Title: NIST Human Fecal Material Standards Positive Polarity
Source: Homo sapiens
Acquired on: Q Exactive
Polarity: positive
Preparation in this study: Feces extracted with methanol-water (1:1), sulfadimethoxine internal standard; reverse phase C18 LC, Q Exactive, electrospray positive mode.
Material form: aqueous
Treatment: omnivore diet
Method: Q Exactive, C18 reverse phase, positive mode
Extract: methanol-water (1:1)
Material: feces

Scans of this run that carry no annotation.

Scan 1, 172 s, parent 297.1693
MZ | 55.0548 | 59.0498 | 69.0339 | 70.0655 | 71.0496 | 72.0812 | 83.0495 | 83.0858 | 84.0811 | 87.0445 | 93.0700 | 95.0859 | 105.0703 | 126.0917 | 129.0545 | 135.0809 | 139.0762 | 148.1129 | 180.1026 | 236.1287 | 279.1584 | 297.1681
intensity | 5.0 | 3.0 | 3.0 | 6.9 | 2.6 | 2.8 | 5.5 | 3.0 | 4.8 | 4.4 | 3.3 | 4.6 | 3.0 | 3.7 | 2.6 | 4.7 | 4.3 | 3.0 | 6.0 | 4.4 | 2.8 | 100.0

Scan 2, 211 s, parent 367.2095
MZ | 71.0494 | 81.0338 | 81.0701 | 84.0810 | 91.8887 | 93.0700 | 95.0858 | 107.0493 | 107.0861 | 133.1019 | 145.1015 | 147.0810 | 147.1176 | 157.1015 | 180.1026 | 268.1188 | 283.8484 | 285.1858 | 327.1689 | 333.2068 | 349.2002 | 367.2098
intensity | 1.4 | 3.0 | 2.8 | 1.6 | 2.1 | 2.0 | 1.7 | 2.6 | 1.7 | 2.2 | 1.9 | 2.2 | 1.6 | 2.2 | 1.4 | 2.2 | 1.6 | 2.8 | 2.0 | 2.5 | 3.2 | 100.0

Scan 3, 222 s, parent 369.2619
MZ | 69.0703 | 81.0703 | 89.0597 | 91.8866 | 91.8891 | 93.0703 | 95.0857 | 105.0703 | 121.1017 | 123.0811 | 126.0920 | 133.1017 | 145.1018 | 159.1171 | 234.2225 | 237.1602 | 329.1835 | 337.1170 | 339.1112 | 339.1322 | 340.7383 | 369.2618
intensity | 1.6 | 2.1 | 1.7 | 1.5 | 2.0 | 1.5 | 1.8 | 1.5 | 1.6 | 1.7 | 1.5 | 1.9 | 1.5 | 2.7 | 1.9 | 1.5 | 3.8 | 2.0 | 1.6 | 64.0 | 1.5 | 100.0

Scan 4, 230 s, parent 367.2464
MZ | 69.0704 | 77.0539 | 81.0703 | 91.8869 | 91.8895 | 93.0700 | 99.0441 | 121.1017 | 121.8712 | 126.0918 | 133.1017 | 148.9309 | 156.0921 | 161.1333 | 186.9121 | 196.1338 | 217.0862 | 254.8995 | 315.1592 | 315.2323 | 333.1701 | 367.2464
intensity | 3.7 | 2.8 | 5.4 | 4.9 | 4.3 | 3.5 | 3.4 | 3.1 | 3.0 | 4.3 | 4.3 | 2.8 | 3.2 | 3.3 | 4.0 | 3.6 | 3.9 | 3.0 | 3.8 | 3.0 | 4.2 | 100.0

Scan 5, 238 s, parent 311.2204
MZ | 52.9903 | 67.0546 | 95.0857 | 97.0650 | 107.0856 | 121.1015 | 121.8663 | 123.0812 | 125.0967 | 130.0559 | 133.1016 | 135.1174 | 143.0653 | 155.0894 | 167.0216 | 192.7945 | 193.8645 | 245.0727 | 275.2014 | 311.2201
intensity | 3.5 | 9.1 | 10.3 | 4.8 | 7.9 | 9.4 | 5.7 | 4.7 | 7.1 | 5.0 | 6.6 | 9.5 | 4.8 | 5.0 | 5.0 | 5.3 | 6.2 | 5.2 | 6.8 | 100.0

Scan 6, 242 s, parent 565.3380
MZ | 90.9769 | 124.0763 | 138.0918 | 158.9648 | 180.1024 | 181.1057 | 214.8812 | 226.9520 | 257.1651 | 273.1612 | 296.9256 | 303.1710 | 304.1744 | 305.1869 | 440.2276 | 440.2560 | 441.2579 | 518.6284 | 535.4412
intensity | 1.9 | 15.9 | 2.7 | 1.1 | 100.0 | 5.9 | 1.2 | 1.6 | 1.3 | 1.8 | 1.2 | 20.5 | 4.1 | 3.4 | 1.2 | 4.5 | 1.9 | 1.3 | 1.3

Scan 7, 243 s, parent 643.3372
MZ | 57.0021 | 83.0860 | 86.9877 | 126.0917 | 132.0647 | 146.1910 | 180.1025 | 181.1069 | 235.1548 | 301.1558 | 303.1710 | 304.1743 | 308.1152 | 433.1986 | 503.8307 | 550.0659
intensity | 3.9 | 4.8 | 5.4 | 6.5 | 5.7 | 6.1 | 100.0 | 5.8 | 5.1 | 5.7 | 89.1 | 26.2 | 5.2 | 6.5 | 5.5 | 5.0

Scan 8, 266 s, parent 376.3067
MZ | 55.0549 | 69.0704 | 81.0702 | 83.0107 | 86.0970 | 91.8884 | 95.0858 | 105.0703 | 107.0860 | 109.1016 | 119.0860 | 121.1015 | 131.0860 | 137.0603 | 141.0528 | 142.0560 | 181.0660 | 196.0446 | 258.2198 | 312.9091 | 316.2617 | 358.2731
intensity | 2.7 | 4.3 | 3.2 | 56.7 | 3.1 | 3.1 | 4.4 | 3.0 | 4.6 | 3.4 | 3.0 | 3.3 | 4.3 | 29.4 | 100.0 | 6.4 | 2.7 | 2.9 | 10.3 | 3.0 | 4.4 | 4.2

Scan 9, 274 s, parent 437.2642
MZ | 81.0704 | 95.0858 | 109.1018 | 110.0723 | 145.1020 | 147.0975 | 149.1330 | 156.0771 | 186.9126 | 322.8875 | 325.2156 | 393.4267 | 437.2648
intensity | 10.6 | 5.1 | 8.5 | 6.0 | 4.9 | 5.1 | 5.3 | 5.3 | 7.4 | 7.1 | 6.1 | 5.7 | 100.0

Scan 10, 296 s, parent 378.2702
MZ | 317.2458 | 318.2491 | 359.2562 | 360.2608 | 378.2704
intensity | 6.8 | 3.7 | 1.7 | 0.9 | 100.0

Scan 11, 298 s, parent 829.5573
MZ | 57.0064 | 57.0079 | 61.0576 | 91.8866 | 91.8889 | 101.0070 | 128.0667 | 130.0706 | 144.1756 | 215.1801 | 224.8524 | 235.9501 | 271.3179 | 358.7295 | 365.3219 | 377.2668 | 383.3325 | 437.2648 | 438.2687 | 549.2698 | 767.5587 | 808.6383
intensity | 5.0 | 5.6 | 6.1 | 9.5 | 10.7 | 6.1 | 6.6 | 6.9 | 6.7 | 8.3 | 7.1 | 7.8 | 8.3 | 9.2 | 18.9 | 7.7 | 12.4 | 100.0 | 27.5 | 7.7 | 8.0 | 8.6

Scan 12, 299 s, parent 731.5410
MZ | 65.0256 | 91.8880 | 119.9987 | 249.1496 | 339.2516 | 340.2554 | 377.2668 | 378.2708 | 406.2538 | 501.9400 | 722.2973
intensity | 5.5 | 6.7 | 5.5 | 6.5 | 38.9 | 7.4 | 100.0 | 32.5 | 6.4 | 6.5 | 6.7

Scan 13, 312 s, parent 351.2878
MZ | 57.0316 | 69.0704 | 71.0859 | 71.0959 | 80.9482 | 81.0339 | 85.0286 | 88.0973 | 90.9768 | 91.8884 | 231.0215 | 268.2465 | 324.1202 | 332.2671 | 337.2284 | 344.8438 | 351.2878
intensity | 1.9 | 2.5 | 2.0 | 1.8 | 3.4 | 2.8 | 2.6 | 1.9 | 6.5 | 4.2 | 2.5 | 2.2 | 2.7 | 6.5 | 2.6 | 2.3 | 100.0

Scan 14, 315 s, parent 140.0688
MZ | 56.9428 | 70.0656 | 70.9422 | 72.9375 | 74.0968 | 75.1001 | 90.9478 | 95.0607 | 96.0785 | 97.0762 | 97.9690 | 98.0968 | 98.9616 | 109.0288 | 111.9688 | 112.9670 | 113.9641 | 114.0893 | 116.9722 | 122.0718 | 131.9748 | 140.0688
intensity | 5.7 | 2.0 | 1.3 | 12.4 | 56.4 | 2.6 | 4.5 | 1.0 | 1.4 | 1.0 | 1.3 | 1.6 | 1.5 | 1.0 | 4.0 | 1.6 | 32.6 | 3.5 | 4.7 | 1.1 | 3.1 | 100.0

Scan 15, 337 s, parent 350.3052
MZ | 57.0705 | 67.0547 | 69.0703 | 79.0545 | 81.0702 | 83.0858 | 85.1083 | 93.0700 | 95.0857 | 107.0857 | 109.1015 | 109.9833 | 121.1017 | 133.1014 | 135.1173 | 161.1329 | 163.1482 | 231.2106 | 332.2955 | 333.2990 | 343.9019 | 350.3038
intensity | 11.2 | 10.5 | 11.0 | 7.7 | 15.8 | 6.6 | 4.2 | 9.4 | 22.6 | 11.2 | 6.5 | 4.2 | 11.2 | 4.3 | 14.5 | 5.5 | 4.4 | 4.5 | 68.8 | 20.3 | 4.1 | 100.0

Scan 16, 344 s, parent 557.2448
MZ | 62.9831 | 76.0629 | 88.9450 | 89.0600 | 90.9768 | 103.0393 | 133.0861 | 158.9643 | 199.8622 | 237.9973 | 266.2134 | 278.9398 | 286.2820 | 313.9914 | 357.2799 | 421.2700 | 422.2733 | 489.2582 | 490.2578 | 557.2447
intensity | 2.5 | 3.0 | 3.5 | 6.6 | 92.7 | 4.2 | 3.9 | 6.7 | 3.2 | 3.3 | 3.0 | 3.1 | 3.5 | 3.6 | 4.4 | 100.0 | 33.9 | 29.8 | 4.2 | 6.2

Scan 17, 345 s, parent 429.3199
MZ | 69.0703 | 81.0701 | 83.0859 | 90.9769 | 91.8884 | 93.0701 | 95.0858 | 107.0859 | 109.1016 | 115.0370 | 121.1017 | 123.1172 | 133.1017 | 149.0966 | 150.0999 | 151.0758 | 158.9644 | 189.1280 | 191.1072 | 226.9520 | 337.2729 | 429.3198
intensity | 3.2 | 2.6 | 1.7 | 43.0 | 1.4 | 1.4 | 2.7 | 1.3 | 1.8 | 20.6 | 2.0 | 1.6 | 1.7 | 100.0 | 11.4 | 6.6 | 28.4 | 2.1 | 2.1 | 26.6 | 1.7 | 42.0

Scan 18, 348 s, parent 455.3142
MZ | 67.0547 | 69.0703 | 81.0701 | 84.0811 | 91.8884 | 95.0856 | 107.0859 | 109.1016 | 120.0034 | 121.1016 | 149.8233 | 159.1170 | 165.0914 | 173.1331 | 187.9246 | 241.9119 | 255.2119 | 291.9817 | 324.8205 | 386.6516 | 388.2444 | 455.3140
intensity | 5.5 | 5.6 | 6.5 | 7.5 | 9.8 | 7.6 | 5.6 | 9.0 | 5.2 | 9.2 | 5.5 | 5.1 | 12.0 | 5.9 | 5.1 | 5.0 | 7.8 | 5.1 | 5.1 | 5.2 | 12.5 | 100.0

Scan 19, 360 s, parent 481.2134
MZ | 71.0859 | 81.0702 | 90.9769 | 91.8872 | 95.0857 | 165.0915 | 166.0948 | 345.2161 | 345.2383 | 346.2416 | 347.2445
intensity | 1.1 | 1.3 | 1.8 | 1.1 | 1.2 | 18.7 | 3.4 | 1.1 | 100.0 | 20.2 | 1.5

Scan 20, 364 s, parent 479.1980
MZ | 81.0702 | 140.0689 | 165.0914 | 205.1226 | 343.2227 | 344.2261 | 345.2401
intensity | 1.7 | 1.7 | 18.4 | 1.3 | 100.0 | 21.5 | 4.8

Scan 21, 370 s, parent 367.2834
MZ | 67.0546 | 78.9932 | 86.0967 | 91.8885 | 95.0857 | 119.0860 | 123.1173 | 136.9386 | 200.1250 | 213.9080 | 239.9854 | 254.9002 | 314.7038 | 367.2827
intensity | 3.5 | 3.3 | 4.6 | 4.1 | 6.2 | 6.0 | 5.7 | 4.0 | 4.3 | 4.3 | 4.0 | 6.2 | 4.6 | 100.0

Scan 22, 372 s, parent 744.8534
MZ | 50.0479 | 55.9894 | 62.9591 | 64.9779 | 77.9607 | 90.9769 | 91.8861 | 91.8890 | 91.9242 | 158.9645 | 200.9531 | 226.9526 | 328.9106 | 336.9274 | 611.1951 | 619.8986
intensity | 5.4 | 5.0 | 5.0 | 72.8 | 5.4 | 7.5 | 8.2 | 7.0 | 6.2 | 7.8 | 100.0 | 7.8 | 7.3 | 18.3 | 7.2 | 7.0

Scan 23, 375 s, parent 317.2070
MZ | 57.0704 | 62.9822 | 67.0546 | 69.0703 | 71.0860 | 81.0702 | 83.0859 | 85.1014 | 93.0703 | 95.0858 | 97.0651 | 97.1014 | 109.1014 | 115.0757 | 125.0965 | 135.1175 | 149.1328 | 247.2426 | 265.2533 | 283.2635 | 299.2568 | 317.2071
intensity | 7.2 | 4.1 | 3.4 | 4.5 | 5.3 | 6.9 | 4.9 | 3.7 | 4.4 | 6.9 | 6.7 | 3.4 | 4.4 | 3.2 | 3.1 | 5.5 | 6.0 | 6.6 | 7.6 | 5.0 | 3.3 | 100.0

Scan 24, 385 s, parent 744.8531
MZ | 64.9779 | 76.8752 | 90.9768 | 104.0579 | 135.1038 | 200.9530 | 336.9272 | 444.4848 | 482.0251 | 538.5174 | 622.8652
intensity | 55.6 | 4.1 | 5.2 | 4.2 | 3.7 | 100.0 | 14.3 | 4.4 | 5.3 | 4.7 | 5.0

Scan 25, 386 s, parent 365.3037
MZ | 67.0546 | 69.0217 | 69.0703 | 79.0546 | 81.0702 | 86.0967 | 90.9767 | 91.8881 | 92.9811 | 95.0858 | 109.1012 | 119.0860 | 121.1014 | 135.1172 | 158.9641 | 171.1886 | 263.2012 | 264.2043 | 306.2798 | 307.2845 | 347.2582 | 365.3036
intensity | 11.4 | 7.7 | 15.1 | 8.9 | 18.0 | 8.7 | 16.4 | 14.7 | 8.1 | 16.2 | 10.0 | 7.4 | 12.4 | 9.6 | 10.1 | 7.4 | 18.1 | 8.3 | 15.0 | 7.7 | 10.8 | 100.0

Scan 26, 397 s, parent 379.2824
MZ | 65.9365 | 67.0547 | 81.0702 | 83.0107 | 83.0859 | 91.8887 | 91.9808 | 94.0287 | 95.0493 | 95.0858 | 107.0861 | 109.1012 | 113.0601 | 133.0259 | 141.0643 | 142.0571 | 212.9672 | 232.0768 | 264.2688 | 348.3257 | 365.9633 | 379.2829
intensity | 6.4 | 9.1 | 14.2 | 9.1 | 6.1 | 13.2 | 6.5 | 7.1 | 15.3 | 12.0 | 7.1 | 7.8 | 6.8 | 7.2 | 6.3 | 7.3 | 7.2 | 7.1 | 12.4 | 7.2 | 7.2 | 100.0

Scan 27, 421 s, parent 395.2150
MZ | 55.0059 | 57.0702 | 66.0549 | 67.0870 | 86.0966 | 90.9768 | 164.9605 | 182.0247 | 194.2447 | 204.2534 | 327.2277 | 328.2308 | 328.2484
intensity | 4.6 | 4.1 | 4.9 | 3.8 | 12.3 | 12.4 | 4.8 | 5.1 | 4.5 | 5.1 | 100.0 | 19.5 | 5.2

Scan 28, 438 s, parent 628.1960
MZ | 73.0472 | 91.0576 | 149.0452 | 167.0558 | 223.0641 | 224.0652 | 225.0435 | 227.0227 | 268.9791 | 281.0518 | 283.0309 | 285.0102 | 286.0100 | 299.0622 | 300.0622 | 355.0707 | 356.0708 | 357.0681 | 359.0286 | 371.1017 | 372.1025 | 429.0891
intensity | 100.0 | 67.1 | 21.3 | 18.7 | 67.3 | 11.3 | 33.4 | 5.2 | 13.6 | 20.5 | 6.7 | 68.8 | 14.6 | 39.2 | 9.8 | 82.3 | 32.6 | 11.6 | 18.6 | 22.9 | 10.6 | 5.3

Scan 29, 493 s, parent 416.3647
MZ | 57.0705 | 89.0601 | 90.9768 | 91.8867 | 91.8896 | 96.0159 | 101.1305 | 122.0732 | 123.0809 | 133.0866 | 138.0684 | 144.9991 | 150.0681 | 151.0759 | 152.0783 | 152.0839 | 164.0838 | 177.0917 | 191.1074 | 192.1114 | 416.3658
intensity | 1.5 | 1.7 | 1.8 | 3.9 | 2.4 | 1.3 | 1.3 | 1.8 | 1.6 | 1.7 | 1.7 | 3.0 | 18.7 | 100.0 | 7.6 | 5.1 | 2.7 | 4.7 | 23.4 | 3.7 | 43.9

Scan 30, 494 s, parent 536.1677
MZ | 73.0472 | 90.9768 | 91.0576 | 149.0453 | 150.0448 | 167.0559 | 168.0557 | 221.0848 | 223.0643 | 225.0434 | 239.0958 | 281.0517 | 282.0517 | 282.2797 | 283.0311 | 283.0490 | 299.0623 | 300.0627 | 301.0590 | 344.9769 | 359.0293 | 415.0373
intensity | 26.9 | 4.1 | 19.0 | 56.0 | 3.5 | 39.8 | 3.6 | 8.1 | 8.3 | 8.7 | 7.6 | 41.9 | 8.6 | 12.0 | 7.0 | 3.7 | 100.0 | 24.9 | 7.8 | 12.0 | 6.0 | 5.7

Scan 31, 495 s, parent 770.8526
MZ | 56.9337 | 84.9854 | 88.0817 | 90.9768 | 91.8879 | 106.8584 | 120.0798 | 158.9644 | 226.9520 | 237.8783 | 319.0756 | 362.9273 | 430.9147 | 500.6931 | 540.3633 | 760.4398
intensity | 2.8 | 3.0 | 2.8 | 49.1 | 6.6 | 2.9 | 3.6 | 53.9 | 100.0 | 3.2 | 3.5 | 8.2 | 4.0 | 3.4 | 3.2 | 3.0

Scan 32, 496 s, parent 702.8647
MZ | 90.9768 | 158.9644 | 159.9678 | 226.9520 | 227.9555 | 294.9396 | 362.9269 | 430.9139
intensity | 73.9 | 70.4 | 1.6 | 100.0 | 4.1 | 3.2 | 8.9 | 1.2

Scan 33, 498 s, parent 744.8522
MZ | 64.9779 | 90.9769 | 158.9646 | 200.9531 | 201.9566 | 226.9522 | 336.9277 | 404.9160 | 448.9084 | 561.2377 | 589.0079
intensity | 58.0 | 10.4 | 8.4 | 100.0 | 1.6 | 7.5 | 18.7 | 3.6 | 1.1 | 1.1 | 1.0

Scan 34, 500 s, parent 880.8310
MZ | 60.9877 | 61.9203 | 64.9779 | 90.9769 | 91.8881 | 104.0855 | 111.0930 | 124.0056 | 130.9806 | 158.9643 | 200.9530 | 201.9566 | 226.9521 | 335.2422 | 336.9280 | 404.9158 | 472.9047 | 482.1465 | 516.0942 | 649.3152
intensity | 2.7 | 2.5 | 49.0 | 18.3 | 13.0 | 2.8 | 2.8 | 2.6 | 2.9 | 9.6 | 100.0 | 3.9 | 16.6 | 3.4 | 17.7 | 6.3 | 4.4 | 3.1 | 3.6 | 3.3

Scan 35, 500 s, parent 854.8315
MZ | 64.9779 | 90.9768 | 158.9646 | 174.9536 | 198.1701 | 200.9531 | 209.8382 | 226.9519 | 227.0504 | 234.8781 | 242.9412 | 295.9711 | 310.9286 | 312.0927 | 378.3753 | 378.9163 | 450.9590 | 603.0618 | 654.1584 | 721.1176 | 734.2092 | 853.3108
intensity | 54.8 | 18.5 | 16.6 | 100.0 | 5.9 | 60.5 | 5.6 | 14.3 | 5.2 | 5.1 | 12.6 | 6.0 | 45.2 | 5.8 | 6.9 | 21.1 | 5.3 | 6.6 | 5.5 | 6.8 | 6.1 | 5.6

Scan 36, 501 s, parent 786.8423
MZ | 50.9649 | 59.0887 | 64.9779 | 67.0727 | 90.9767 | 104.8553 | 108.9273 | 112.9404 | 115.0056 | 158.9646 | 160.1042 | 174.9537 | 200.9532 | 242.9408 | 310.9288 | 335.2337 | 341.2999 | 378.9168 | 522.9498
intensity | 6.0 | 6.1 | 60.3 | 5.3 | 13.9 | 6.8 | 5.6 | 6.1 | 6.0 | 13.7 | 7.2 | 100.0 | 47.4 | 16.8 | 36.3 | 6.9 | 7.8 | 27.0 | 6.7

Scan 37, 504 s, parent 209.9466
MZ | 50.0557 | 60.0813 | 64.0163 | 64.9779 | 81.8805 | 82.0266 | 84.9600 | 90.9768 | 91.8865 | 91.8890 | 117.9600 | 119.9576 | 128.0196 | 146.0303 | 151.0394 | 168.9199 | 192.1026
intensity | 2.9 | 3.2 | 56.5 | 100.0 | 3.4 | 5.4 | 8.1 | 19.9 | 3.6 | 8.7 | 25.9 | 6.2 | 8.2 | 22.8 | 5.5 | 4.2 | 10.0

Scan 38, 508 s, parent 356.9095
MZ | 64.9779 | 69.9387 | 78.9959 | 83.9741 | 84.0397 | 90.9769 | 91.8869 | 91.8892 | 146.8674 | 148.0560 | 152.9593 | 168.9199 | 220.9353 | 238.2115 | 280.0811 | 288.9225
intensity | 11.9 | 2.9 | 2.5 | 2.5 | 2.7 | 100.0 | 4.3 | 4.0 | 3.1 | 3.2 | 3.2 | 7.2 | 60.0 | 3.1 | 2.8 | 27.2

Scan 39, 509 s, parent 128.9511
MZ | 59.0610 | 68.9939 | 72.9374 | 77.0015 | 77.9991 | 82.0654 | 84.0447 | 84.0810 | 86.0066 | 87.0043 | 87.0555 | 88.9529 | 96.0096 | 98.0138 | 110.0204 | 111.9687 | 112.9671 | 113.9641
intensity | 1.2 | 1.0 | 1.5 | 3.1 | 47.0 | 2.4 | 8.4 | 4.5 | 6.3 | 100.0 | 1.5 | 2.7 | 3.6 | 1.1 | 1.3 | 5.7 | 3.5 | 85.5
